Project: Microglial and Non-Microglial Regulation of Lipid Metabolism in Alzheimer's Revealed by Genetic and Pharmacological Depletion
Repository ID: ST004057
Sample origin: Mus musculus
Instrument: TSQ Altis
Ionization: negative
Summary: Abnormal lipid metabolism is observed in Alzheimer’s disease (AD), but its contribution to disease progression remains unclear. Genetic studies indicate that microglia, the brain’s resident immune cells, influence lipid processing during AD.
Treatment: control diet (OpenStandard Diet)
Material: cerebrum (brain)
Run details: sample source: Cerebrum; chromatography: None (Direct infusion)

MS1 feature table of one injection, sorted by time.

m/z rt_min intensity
912.0 0.17 7.4e3
704.4 0.18 4.3e4
700.5 0.18 3.8e4
698.5 0.18 3.3e4
558.3 0.18 2.3e4
609.4 0.18 1.8e4
536.3 0.18 1.7e4
665.1 0.18 1.6e4
515.4 0.18 1.5e4
540.3 0.18 1.3e4
598.4 0.18 1.3e4
773.1 0.18 1.2e4
895.6 0.18 1.2e4
785.8 0.18 1.1e4
557.6 0.18 6.6e3
878.7 0.18 4.5e4
889.6 0.18 4.3e4
856.5 0.18 4.0e4
784.5 0.18 3.9e4
740.4 0.18 3.8e4
682.3 0.18 3.6e4
672.5 0.18 3.0e4
781.4 0.18 2.7e4
809.8 0.18 2.6e4
684.3 0.18 2.4e4
513.2 0.18 2.3e4
920.6 0.18 2.2e4
831.6 0.18 2.2e4
648.4 0.18 2.1e4
621.4 0.18 1.8e4
521.5 0.18 1.6e4
650.4 0.18 1.5e4
956.7 0.18 1.1e4
916.6 0.18 1.1e4
575.1 0.18 7.7e3
973.7 0.18 7.3e3
989.9 0.18 3.3e3
722.4 0.19 3.8e4
827.4 0.19 3.8e4
720.6 0.19 2.9e4
586.6 0.19 2.2e4
568.2 0.19 1.9e4
909.7 0.19 1.9e4
675.6 0.19 1.8e4
643.2 0.19 1.7e4
652.3 0.19 1.7e4
906.6 0.19 1.6e4
716.8 0.19 1.5e4
964.4 0.19 1.4e4
514.5 0.19 1.3e4
755.4 0.19 1.3e4
975.6 0.19 1.1e4
599.7 0.19 9.8e3
508.7 0.19 9.6e3
658.7 0.19 7.9e3
925.6 0.19 6.8e3
519.8 0.19 3.7e3
748.5 0.20 7.2e4
796.3 0.20 6.0e4
694.4 0.20 3.2e4
868.5 0.20 3.0e4
826.6 0.20 2.8e4
861.7 0.20 2.8e4
743.2 0.20 2.7e4
504.1 0.20 2.4e4
866.4 0.20 2.4e4
852.4 0.20 2.3e4
814.9 0.20 2.2e4
566.2 0.20 2.2e4
950.5 0.20 2.2e4
733.5 0.20 2.0e4
625.6 0.20 2.0e4
592.2 0.20 1.9e4
547.4 0.20 1.8e4
501.4 0.20 1.8e4
787.1 0.20 1.8e4
667.4 0.20 1.7e4
730.3 0.20 1.6e4
604.1 0.20 1.3e4
614.5 0.20 1.1e4
564.2 0.20 1.1e4
587.4 0.20 1.0e4
571.3 0.20 9.6e3
795.6 0.21 5.7e4
772.6 0.21 3.5e4
843.5 0.21 2.4e4
636.5 0.21 2.4e4
653.4 0.21 2.4e4
870.7 0.21 2.3e4
858.6 0.21 2.3e4
714.6 0.21 2.2e4
615.4 0.21 2.1e4
739.6 0.21 2.1e4
565.4 0.21 2.0e4
550.4 0.21 1.9e4
647.4 0.21 1.7e4
655.2 0.21 1.6e4
532.3 0.21 1.6e4
582.4 0.21 1.5e4
918.7 0.21 1.5e4
982.7 0.21 9.4e3
685.3 0.21 7.8e3
579.1 0.21 3.4e3
751.5 0.22 3.1e4
612.1 0.22 2.6e4
723.7 0.22 2.0e4
706.5 0.22 1.7e4
754.4 0.22 1.5e4
605.1 0.22 1.5e4
617.3 0.22 1.5e4
673.4 0.22 1.5e4
683.4 0.22 1.4e4
608.4 0.22 1.1e4
664.1 0.22 1.1e4
717.6 0.22 1.1e4
594.4 0.23 3.2e4
666.4 0.23 2.3e4
602.5 0.23 1.8e4
560.4 0.23 1.0e4
862.6 0.45 2.2e6
836.6 0.45 1.4e6
864.6 0.45 1.1e6
860.6 0.45 9.6e5
850.6 0.45 8.3e5
832.6 0.45 8.2e5
844.6 0.45 6.6e5
846.7 0.45 5.2e5
858.6 0.45 4.5e5
840.6 0.45 4.3e5
849.6 0.45 4.2e5
868.5 0.45 2.6e5
872.6 0.45 2.1e5
876.5 0.45 2.0e5
830.7 0.45 1.2e5
879.5 0.45 1.2e5
875.6 0.45 1.1e5
934.1 0.45 6.5e4
655.8 0.46 8.9e4
899.7 0.46 6.3e4
906.7 0.46 5.6e4
916.4 0.46 4.1e4
994.2 0.46 3.2e4
587.7 0.47 8.7e4
683.7 0.47 5.9e4
699.8 0.48 1.0e5
707.1 0.48 6.1e4
617.7 0.48 5.6e4
952.0 0.48 2.5e4
610.2 0.49 4.3e4
